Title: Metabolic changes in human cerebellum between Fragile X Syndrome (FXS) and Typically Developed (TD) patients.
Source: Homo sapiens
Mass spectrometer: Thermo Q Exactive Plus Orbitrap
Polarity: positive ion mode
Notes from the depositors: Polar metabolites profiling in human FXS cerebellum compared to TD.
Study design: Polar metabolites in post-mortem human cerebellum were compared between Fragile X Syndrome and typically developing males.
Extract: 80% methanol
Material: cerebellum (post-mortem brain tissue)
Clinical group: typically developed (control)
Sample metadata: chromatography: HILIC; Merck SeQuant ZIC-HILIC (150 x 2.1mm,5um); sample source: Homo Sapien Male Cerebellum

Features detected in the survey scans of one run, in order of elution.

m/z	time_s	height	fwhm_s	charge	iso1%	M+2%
182.085	8	2.8e4	18	-	-	-
128.071	11	2.3e4	9	-	-	-
89.073	11	2.2e4	7	-	-	-
667.642	11	2.1e4	7	-	-	-
227.175	15	2.6e4	44	-	-	-
610.576	15	2.1e4	16	-	-	-
130.153	16	3.0e4	38	-	-	-
134.081	16	2.9e4	13	-	-	-
172.146	16	2.9e4	108	-	-	-
216.158	16	2.8e4	18	-	-	-
153.102	16	2.5e4	28	-	-	-
392.287	16	2.3e4	16	-	-	-
166.098	16	2.2e4	31	-	-	-
71.069	16	2.2e4	19	-	-	-
144.102	16	2.2e4	10	-	-	-
172.112	16	2.1e4	13	-	-	-
577.468	16	2.1e4	10	-	-	-
212.081	18	2.3e4	9	-	-	-
156.102	18	2.1e4	10	-	-	-
154.053	19	2.8e4	9	-	-	-
811.756	19	2.0e4	7	-	-	-
78.956	21	2.0e4	7	-	-	-
353.120	22	2.1e4	32	-	-	-
200.165	24	2.4e4	35	-	-	-
173.165	24	1.9e4	20	-	-	-
97.040	24	1.9e4	23	-	-	-
382.041	27	2.5e4	10	-	-	-
685.203	27	2.4e4	25	-	-	-
384.221	27	1.8e4	19	-	-	-
150.027	28	2.8e4	29	-	-	-
183.169	28	2.7e4	12	-	-	-
182.009	28	2.2e4	38	-	-	-
378.357	28	1.8e4	13	-	-	-
215.154	30	1.5e5	9	-	-	-
388.254	30	2.4e4	51	-	-	-
165.102	30	2.3e4	26	-	-	-
212.118	30	1.6e4	15	-	-	-
669.621	31	2.1e4	25	-	-	-
126.066	31	2.1e4	78	-	-	-
116.962	31	2.1e4	29	-	-	-
